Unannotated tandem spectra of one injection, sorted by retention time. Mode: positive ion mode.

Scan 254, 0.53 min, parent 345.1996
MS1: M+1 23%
strong (>30%): 105.037 131.089 133.066
medium (5-30%): 61.956 91.057 107.055 128.832 209.106 216.100 231.126

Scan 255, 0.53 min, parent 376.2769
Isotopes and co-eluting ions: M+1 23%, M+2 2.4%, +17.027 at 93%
strong (>30%): 292.216 293.199 302.200
medium (5-30%): 57.071 209.137 275.188 358.263
weak (<5%): 210.121 218.137 219.120

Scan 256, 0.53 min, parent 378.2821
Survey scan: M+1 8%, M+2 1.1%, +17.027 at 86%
strong (>30%): 376.277 378.281
medium (5-30%): 292.213 293.199 302.200
weak (<5%): 57.071 209.137 294.213 295.202 304.206

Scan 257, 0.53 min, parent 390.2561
strong (>30%): 378.281
medium (5-30%): 57.071 295.207 304.206 306.193
weak (<5%): 222.137 293.211 294.218 303.202 360.271

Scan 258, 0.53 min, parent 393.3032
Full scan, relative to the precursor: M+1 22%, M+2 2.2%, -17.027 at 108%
strong (>30%): 293.199 302.200 376.274
medium (5-30%): 57.071 209.137 292.216 358.263 377.270
weak (<5%): 275.188 375.122

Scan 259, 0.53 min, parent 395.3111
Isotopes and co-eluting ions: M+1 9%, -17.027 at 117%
strong (>30%): 376.274 378.281
weak (<5%): 292.216 293.199 302.197 377.275

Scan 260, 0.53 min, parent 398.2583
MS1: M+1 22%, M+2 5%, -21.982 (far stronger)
strong (>30%): 398.259
medium (5-30%): 378.283

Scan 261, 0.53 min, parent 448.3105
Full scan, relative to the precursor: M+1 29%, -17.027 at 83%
strong (>30%): 289.194 391.262 398.259
medium (5-30%): 57.071 306.190 307.199 376.277 431.282
weak (<5%): 330.189 373.249

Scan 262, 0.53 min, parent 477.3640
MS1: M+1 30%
strong (>30%): 60.045 102.092 376.277
medium (5-30%): 289.189 307.199 391.256 431.276
weak (<5%): 43.020 101.072 306.190

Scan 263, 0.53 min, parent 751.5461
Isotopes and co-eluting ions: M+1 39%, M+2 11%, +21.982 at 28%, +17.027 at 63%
strong (>30%): 376.274

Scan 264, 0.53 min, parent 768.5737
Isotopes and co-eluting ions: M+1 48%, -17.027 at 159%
strong (>30%): 376.274 393.302

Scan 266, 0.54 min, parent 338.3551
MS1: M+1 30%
strong (>30%): 55.057 57.072 69.072 71.088 81.071 83.087 95.091 97.106 100.080 135.123

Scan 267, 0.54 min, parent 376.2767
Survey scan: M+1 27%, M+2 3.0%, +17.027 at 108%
strong (>30%): 292.216 293.199 302.200
medium (5-30%): 57.072 209.137 275.188 358.266
weak (<5%): 210.119 218.137 219.122

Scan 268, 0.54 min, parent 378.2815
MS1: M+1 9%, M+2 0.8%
strong (>30%): 376.277 378.283
medium (5-30%): 292.216 293.197 302.200
weak (<5%): 57.071 209.137 295.202 304.204 358.266

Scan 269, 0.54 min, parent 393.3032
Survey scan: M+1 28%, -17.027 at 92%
strong (>30%): 293.199 302.200 376.277
medium (5-30%): 57.071 209.137 292.213 358.266 377.270
weak (<5%): 275.188 375.125

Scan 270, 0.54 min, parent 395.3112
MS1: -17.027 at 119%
strong (>30%): 376.274 378.283
weak (<5%): 293.199 302.200 377.278

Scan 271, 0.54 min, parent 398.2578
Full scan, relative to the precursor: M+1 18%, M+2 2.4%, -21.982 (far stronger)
strong (>30%): 378.281 398.262
weak (<5%): 377.281

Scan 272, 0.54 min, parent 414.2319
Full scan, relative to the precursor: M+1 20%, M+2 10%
strong (>30%): 398.259 414.234
weak (<5%): 85.103 89.062 121.068 165.098 209.120 271.165

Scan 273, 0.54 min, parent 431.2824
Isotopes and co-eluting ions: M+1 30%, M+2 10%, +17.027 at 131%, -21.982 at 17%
strong (>30%): 289.192 306.195 307.199
medium (5-30%): 57.071 222.132 373.252 391.262 414.237
weak (<5%): 205.128 290.201

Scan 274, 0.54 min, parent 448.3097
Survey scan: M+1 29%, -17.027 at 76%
strong (>30%): 289.189 391.264
medium (5-30%): 57.070 306.190 307.202 376.277 431.285
weak (<5%): 222.137 330.197 373.257

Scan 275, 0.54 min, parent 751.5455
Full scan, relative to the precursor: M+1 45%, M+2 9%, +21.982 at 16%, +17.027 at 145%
strong (>30%): 376.277

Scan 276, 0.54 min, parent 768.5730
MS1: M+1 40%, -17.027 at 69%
strong (>30%): 376.274 393.302

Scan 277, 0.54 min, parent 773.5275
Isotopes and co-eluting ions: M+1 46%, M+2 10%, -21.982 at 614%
strong (>30%): 398.259
medium (5-30%): 376.274 393.305

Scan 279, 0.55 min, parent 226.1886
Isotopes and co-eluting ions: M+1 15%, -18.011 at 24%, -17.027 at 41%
strong (>30%): 67.058 79.056 81.074 91.060 95.086
medium (5-30%): 55.055 69.073 93.072 107.093 131.089

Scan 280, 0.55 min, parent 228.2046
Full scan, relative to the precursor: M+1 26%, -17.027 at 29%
strong (>30%): 55.055 67.054 81.071 95.086
medium (5-30%): 43.057 69.072 83.086 93.073 109.105 119.090

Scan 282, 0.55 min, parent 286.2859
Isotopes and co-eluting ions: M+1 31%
strong (>30%): 86.062 268.273
medium (5-30%): 57.071 58.066 69.073 71.086 83.086 85.104 100.078 286.283

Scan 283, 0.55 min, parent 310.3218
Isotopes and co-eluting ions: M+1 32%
strong (>30%): 55.056 69.073 71.089 83.086 93.073 95.089 97.103 100.080 114.093 135.120

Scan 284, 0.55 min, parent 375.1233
strong (>30%): 57.071 291.203
medium (5-30%): 207.146 234.131 274.173 318.196 332.246
weak (<5%): 190.123 206.137 217.111

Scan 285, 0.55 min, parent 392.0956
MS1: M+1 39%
strong (>30%): 57.071 308.210 374.262
medium (5-30%): 149.028 150.029 207.115 224.150 290.199 291.205 307.194

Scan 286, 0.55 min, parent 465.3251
strong (>30%): 376.277
medium (5-30%): 308.203 377.273
weak (<5%): 57.070 88.078 90.090 290.194 293.192 374.252 378.272

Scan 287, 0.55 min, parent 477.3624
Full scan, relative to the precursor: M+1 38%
strong (>30%): 60.046 102.093 376.277
weak (<5%): 43.019 59.061 101.072 377.286

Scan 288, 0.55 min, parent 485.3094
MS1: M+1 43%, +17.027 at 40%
strong (>30%): 133.107
medium (5-30%): 60.046 91.057 376.269
weak (<5%): 85.068 102.093 105.073 147.088 149.103 171.107

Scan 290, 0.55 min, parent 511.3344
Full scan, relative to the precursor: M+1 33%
strong (>30%): 136.066 376.272
medium (5-30%): 149.100
weak (<5%): 111.083 133.110 171.108 189.113 237.253 253.274 264.278

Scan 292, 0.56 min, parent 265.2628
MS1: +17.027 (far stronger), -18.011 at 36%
strong (>30%): 223.984
medium (5-30%): 56.022 57.938 79.059 81.072 95.091 97.103 109.105 121.106 196.972

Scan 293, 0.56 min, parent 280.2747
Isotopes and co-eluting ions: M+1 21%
strong (>30%): 55.055 67.058 69.072 81.072 83.087 95.085 97.102 109.105 149.026 150.033

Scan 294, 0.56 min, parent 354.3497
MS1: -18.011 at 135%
strong (>30%): 55.052 57.073 69.073 81.074 83.087 95.089 97.103 109.110 197.067 261.033

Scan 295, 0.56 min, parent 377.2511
strong (>30%): 293.213 294.201 303.199
medium (5-30%): 57.070 209.134 210.138 276.191 292.211 302.195 359.266

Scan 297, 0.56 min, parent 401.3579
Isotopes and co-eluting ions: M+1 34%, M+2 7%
strong (>30%): 95.088 105.072 383.343 401.358
medium (5-30%): 81.071 109.107 119.090 159.118 175.117 365.336

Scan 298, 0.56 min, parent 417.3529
strong (>30%): 119.089 120.091 255.221 273.229 417.349
medium (5-30%): 69.072 159.123 161.138 383.335 401.358

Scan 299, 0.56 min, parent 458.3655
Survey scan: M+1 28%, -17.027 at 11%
strong (>30%): 71.088 85.103 89.062 121.069 133.092 165.097 209.126 247.215 291.246 315.194

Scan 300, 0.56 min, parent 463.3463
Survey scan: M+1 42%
strong (>30%): 88.078 376.277
medium (5-30%): 60.046 89.062 209.128 315.187
weak (<5%): 71.089 121.069 291.241 445.393

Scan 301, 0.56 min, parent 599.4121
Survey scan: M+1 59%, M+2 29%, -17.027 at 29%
strong (>30%): 599.413
medium (5-30%): 60.045 88.077 102.095 184.175 185.134 216.133 224.068 376.271 463.318

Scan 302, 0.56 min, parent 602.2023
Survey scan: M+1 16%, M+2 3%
strong (>30%): 89.062 133.090 391.050 435.084 479.111 585.175
medium (5-30%): 45.034 177.116
weak (<5%): 541.163 599.420

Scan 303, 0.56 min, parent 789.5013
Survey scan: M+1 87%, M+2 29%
strong (>30%): 391.042 398.267 414.234 435.090 479.114 585.172
medium (5-30%): 57.051 89.062 96.041 130.861

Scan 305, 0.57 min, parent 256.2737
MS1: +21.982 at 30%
strong (>30%): 67.057 81.073 95.088 256.270
medium (5-30%): 41.042 69.072 83.089 88.082 102.096 109.110

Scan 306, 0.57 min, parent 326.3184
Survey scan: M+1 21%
strong (>30%): 62.061
medium (5-30%): 44.050 67.055 69.072 81.073 83.086 95.086 308.298 309.291
weak (<5%): 121.105

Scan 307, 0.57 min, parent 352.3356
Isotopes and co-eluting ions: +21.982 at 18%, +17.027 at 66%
strong (>30%): 62.061 67.059 69.069 81.071 95.086 121.103
medium (5-30%): 55.056 57.071 83.089 93.068

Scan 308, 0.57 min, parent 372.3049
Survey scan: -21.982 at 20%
strong (>30%): 62.062 67.055 81.072 91.056 93.074 119.087 145.103 215.084
medium (5-30%): 95.088 107.089

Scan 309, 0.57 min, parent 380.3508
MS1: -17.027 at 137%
strong (>30%): 45.034 50.970 58.076 80.038 89.063 95.089 109.104 133.085 195.128 207.145

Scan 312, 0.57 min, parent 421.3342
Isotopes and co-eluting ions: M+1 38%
strong (>30%): 119.090 376.274
weak (<5%): 46.066 91.057 133.074 292.215 293.194 404.314 415.344

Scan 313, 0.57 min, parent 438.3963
strong (>30%): 89.063 133.090 239.159 376.277 378.278
medium (5-30%): 45.035 57.073 71.088 85.106 177.120

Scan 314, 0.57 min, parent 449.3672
strong (>30%): 74.098 376.274 392.260
medium (5-30%): 126.025 165.096 289.187 290.198 377.275 431.413 432.283

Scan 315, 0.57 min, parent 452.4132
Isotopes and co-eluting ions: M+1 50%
strong (>30%): 45.035 74.101 89.063 133.089 177.116 239.155 376.269 377.278 392.277
medium (5-30%): 57.068

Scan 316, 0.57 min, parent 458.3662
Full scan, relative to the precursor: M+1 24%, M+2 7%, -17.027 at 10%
strong (>30%): 71.088 89.062 121.067 133.092 148.008 165.097 209.124 247.218 291.243 315.192

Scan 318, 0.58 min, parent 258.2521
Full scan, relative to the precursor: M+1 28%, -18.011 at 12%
strong (>30%): 57.072 230.261 240.239
medium (5-30%): 44.053 67.055 71.089 72.048 83.086 93.072 107.092

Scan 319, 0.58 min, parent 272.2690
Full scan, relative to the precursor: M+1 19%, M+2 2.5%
strong (>30%): 100.078 254.259
medium (5-30%): 57.070 58.066 86.062 272.266
weak (<5%): 70.068 104.072 118.088 212.245

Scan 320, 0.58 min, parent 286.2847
strong (>30%): 100.078 268.273
medium (5-30%): 57.071 86.061 118.086 226.263 254.259
weak (<5%): 43.055 58.068 71.090

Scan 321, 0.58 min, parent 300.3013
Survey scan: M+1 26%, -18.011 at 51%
strong (>30%): 44.051 62.061 71.086
medium (5-30%): 57.071 81.072 95.088 109.104 268.269 282.290 283.271

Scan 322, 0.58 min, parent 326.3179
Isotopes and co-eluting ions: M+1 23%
strong (>30%): 62.062
medium (5-30%): 44.051 69.072 83.090 95.087
weak (<5%): 55.054 67.054 81.076 109.105 308.309

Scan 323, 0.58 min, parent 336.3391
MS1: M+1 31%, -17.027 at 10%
strong (>30%): 55.054 57.070 67.055 69.070 81.073 83.086 95.089 97.106 109.102 121.103

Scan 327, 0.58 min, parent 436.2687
strong (>30%): 119.089 135.087 376.269
medium (5-30%): 107.089 126.024 129.057 311.242
weak (<5%): 91.056 111.049 293.233

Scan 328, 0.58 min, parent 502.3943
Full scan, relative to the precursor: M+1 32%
strong (>30%): 71.087 89.061 133.089 165.096 291.241 359.221
medium (5-30%): 177.120 209.126 247.211 485.361

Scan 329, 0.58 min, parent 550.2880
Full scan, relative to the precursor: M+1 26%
strong (>30%): 136.067
medium (5-30%): 119.087
weak (<5%): 89.062 133.089 135.087 247.209 291.239 359.216 415.230 485.367

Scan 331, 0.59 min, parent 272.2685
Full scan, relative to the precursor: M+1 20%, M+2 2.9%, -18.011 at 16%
strong (>30%): 100.080 254.259
medium (5-30%): 58.066 71.087 86.061 104.072 118.094 212.249 272.268
weak (<5%): 72.084

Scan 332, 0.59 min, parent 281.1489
strong (>30%): 69.034 107.087 135.085
medium (5-30%): 57.034 61.030 83.053 85.030 91.057 119.052 254.261

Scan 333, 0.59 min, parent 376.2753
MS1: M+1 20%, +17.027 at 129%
strong (>30%): 376.274
medium (5-30%): 302.202
weak (<5%): 57.071 209.137 218.135 275.184 292.213 293.196 358.260

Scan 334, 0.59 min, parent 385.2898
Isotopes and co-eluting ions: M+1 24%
strong (>30%): 67.055 79.055 81.072 91.057 93.072 95.088 105.074 107.087 119.089 376.274

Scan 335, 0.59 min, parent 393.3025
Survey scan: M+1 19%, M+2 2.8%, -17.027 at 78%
strong (>30%): 376.274
weak (<5%): 302.200

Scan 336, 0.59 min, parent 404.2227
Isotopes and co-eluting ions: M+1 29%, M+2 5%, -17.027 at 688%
strong (>30%): 105.073 121.069 376.274
medium (5-30%): 69.035 129.058 147.070
weak (<5%): 83.050 85.029 93.072 111.049

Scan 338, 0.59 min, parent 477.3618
strong (>30%): 60.047 102.095 119.089
medium (5-30%): 135.082 376.282
weak (<5%): 43.019 69.035 91.059 129.058 281.149

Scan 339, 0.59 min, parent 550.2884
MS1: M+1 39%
strong (>30%): 136.067
medium (5-30%): 102.095 119.089
weak (<5%): 60.047 135.084 376.277 415.233

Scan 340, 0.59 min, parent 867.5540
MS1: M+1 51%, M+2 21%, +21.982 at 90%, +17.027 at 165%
strong (>30%): 385.288
medium (5-30%): 867.560
weak (<5%): 269.236 293.235 311.250 387.302 695.525

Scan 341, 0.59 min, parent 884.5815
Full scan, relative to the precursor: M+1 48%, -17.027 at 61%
strong (>30%): 385.291
weak (<5%): 867.556

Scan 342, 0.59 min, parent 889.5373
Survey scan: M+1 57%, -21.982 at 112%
strong (>30%): 385.291 505.255 889.541
weak (<5%): 407.270 867.556 871.526

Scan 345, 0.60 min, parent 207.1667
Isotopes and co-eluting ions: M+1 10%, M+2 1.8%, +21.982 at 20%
strong (>30%): 41.040 45.034 59.051 73.066
medium (5-30%): 120.086
weak (<5%): 43.054 57.034 89.061 93.073 103.058

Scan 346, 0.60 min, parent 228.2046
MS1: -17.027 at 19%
strong (>30%): 55.055 67.054 81.073 95.088 109.102
medium (5-30%): 69.073 79.052 83.086 91.055 97.102

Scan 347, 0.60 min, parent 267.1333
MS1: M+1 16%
strong (>30%): 57.036 69.034 83.050 85.029 93.073 121.069
medium (5-30%): 61.031 77.040 91.059 111.049

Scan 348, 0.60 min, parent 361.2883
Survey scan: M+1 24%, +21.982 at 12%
strong (>30%): 67.057 69.073 79.055 81.069 91.056 93.070 95.086 105.072 107.089 119.087

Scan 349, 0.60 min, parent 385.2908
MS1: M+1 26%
strong (>30%): 67.057 79.056 81.072 91.057 93.073 95.088 105.072 107.089 119.089 131.089

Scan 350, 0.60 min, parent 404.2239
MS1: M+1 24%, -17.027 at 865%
strong (>30%): 105.072 121.067
medium (5-30%): 69.035 93.073 129.058 147.070
weak (<5%): 79.056 83.050 91.056 111.046

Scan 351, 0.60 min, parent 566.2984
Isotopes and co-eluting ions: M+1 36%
strong (>30%): 105.074 120.084 180.105
medium (5-30%): 69.034 121.071 129.060
weak (<5%): 111.049 147.066 331.150 387.197

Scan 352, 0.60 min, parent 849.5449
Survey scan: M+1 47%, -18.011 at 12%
strong (>30%): 385.291 849.540
medium (5-30%): 311.247
weak (<5%): 180.108 269.231 293.240 383.274 387.307 521.289 831.539

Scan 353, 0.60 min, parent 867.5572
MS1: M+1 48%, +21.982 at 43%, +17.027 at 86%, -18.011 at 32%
strong (>30%): 385.291
medium (5-30%): 867.551
weak (<5%): 293.237 311.249 387.302 695.543 849.548

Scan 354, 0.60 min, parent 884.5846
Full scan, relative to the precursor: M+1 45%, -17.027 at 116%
strong (>30%): 385.291
weak (<5%): 867.568

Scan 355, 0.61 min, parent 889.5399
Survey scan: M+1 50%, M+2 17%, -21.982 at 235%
strong (>30%): 385.288 505.252 889.541
weak (<5%): 386.290 387.305 389.321 390.322 407.267 695.521 871.509

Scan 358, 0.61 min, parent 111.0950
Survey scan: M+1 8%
strong (>30%): 55.030 67.055
medium (5-30%): 41.040 65.041 66.035 77.041 81.047 82.058 84.084 111.094

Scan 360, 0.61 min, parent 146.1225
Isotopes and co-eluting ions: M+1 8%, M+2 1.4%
strong (>30%): 43.055 44.051 86.099
medium (5-30%): 41.039 69.072
weak (<5%): 56.050 57.059 58.066 91.057

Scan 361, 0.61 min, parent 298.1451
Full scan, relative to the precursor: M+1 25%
strong (>30%): 181.083 298.143
medium (5-30%): 69.070 85.067 86.099 93.072 95.088 103.080 112.079 168.180

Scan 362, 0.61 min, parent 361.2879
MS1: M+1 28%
strong (>30%): 67.054 69.072 79.055 81.071 91.056 93.073 95.088 105.072 119.090 121.103

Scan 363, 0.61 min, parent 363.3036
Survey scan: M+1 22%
strong (>30%): 67.055 69.072 81.072 93.074 95.088 105.072 109.102 121.105 123.120 363.302

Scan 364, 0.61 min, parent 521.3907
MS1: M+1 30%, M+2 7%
strong (>30%): 376.274
medium (5-30%): 146.122
weak (<5%): 86.099 363.300

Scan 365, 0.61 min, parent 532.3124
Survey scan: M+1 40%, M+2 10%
strong (>30%): 146.120 376.277
medium (5-30%): 86.099 89.061 105.074 121.067 133.085 177.120 403.250 515.382

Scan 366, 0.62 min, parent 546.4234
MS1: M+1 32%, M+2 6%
strong (>30%): 89.062 133.089 177.118 291.241 403.250 529.399
medium (5-30%): 71.087 165.096 247.215 335.270

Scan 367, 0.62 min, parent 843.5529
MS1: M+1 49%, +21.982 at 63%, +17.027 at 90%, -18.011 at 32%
strong (>30%): 361.291 385.288 505.255 843.549
medium (5-30%): 133.093 291.243 403.241 459.264 529.393
weak (<5%): 89.063

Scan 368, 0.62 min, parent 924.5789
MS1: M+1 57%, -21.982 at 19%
strong (>30%): 924.581
medium (5-30%): 385.291 442.308 540.287 843.549
weak (<5%): 361.286 459.270 505.252 522.297 906.564

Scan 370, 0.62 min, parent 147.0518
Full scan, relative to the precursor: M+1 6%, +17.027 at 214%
strong (>30%): 43.056 44.051 44.983 61.012 64.929 72.007 85.014 86.100 87.105 130.074

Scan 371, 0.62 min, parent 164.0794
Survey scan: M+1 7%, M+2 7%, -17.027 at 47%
strong (>30%): 56.050 61.012
weak (<5%): 44.980 84.047 87.026 88.041 104.055 116.073

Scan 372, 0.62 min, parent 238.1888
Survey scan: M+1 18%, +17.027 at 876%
strong (>30%): 56.051 61.012
medium (5-30%): 55.057 57.070 59.049 67.056 84.048 87.025 88.046 125.074

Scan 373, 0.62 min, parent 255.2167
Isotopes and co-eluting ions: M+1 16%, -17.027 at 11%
strong (>30%): 67.055 81.072 95.088 109.104
medium (5-30%): 55.056 69.072 83.087 97.102 123.120 175.154

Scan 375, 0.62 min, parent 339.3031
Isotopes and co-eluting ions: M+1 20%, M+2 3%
strong (>30%): 55.055 67.055 69.072 81.072 83.087 95.086 97.103
medium (5-30%): 57.034 121.106 135.120

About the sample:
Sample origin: Homo sapiens
MS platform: ABI Sciex 6600 TripleTOF
Study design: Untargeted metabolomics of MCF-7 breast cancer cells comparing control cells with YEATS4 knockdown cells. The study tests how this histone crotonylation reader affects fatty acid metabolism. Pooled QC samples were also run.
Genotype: wild type
Strain: MCF-7
Material: breast cancer cells
Run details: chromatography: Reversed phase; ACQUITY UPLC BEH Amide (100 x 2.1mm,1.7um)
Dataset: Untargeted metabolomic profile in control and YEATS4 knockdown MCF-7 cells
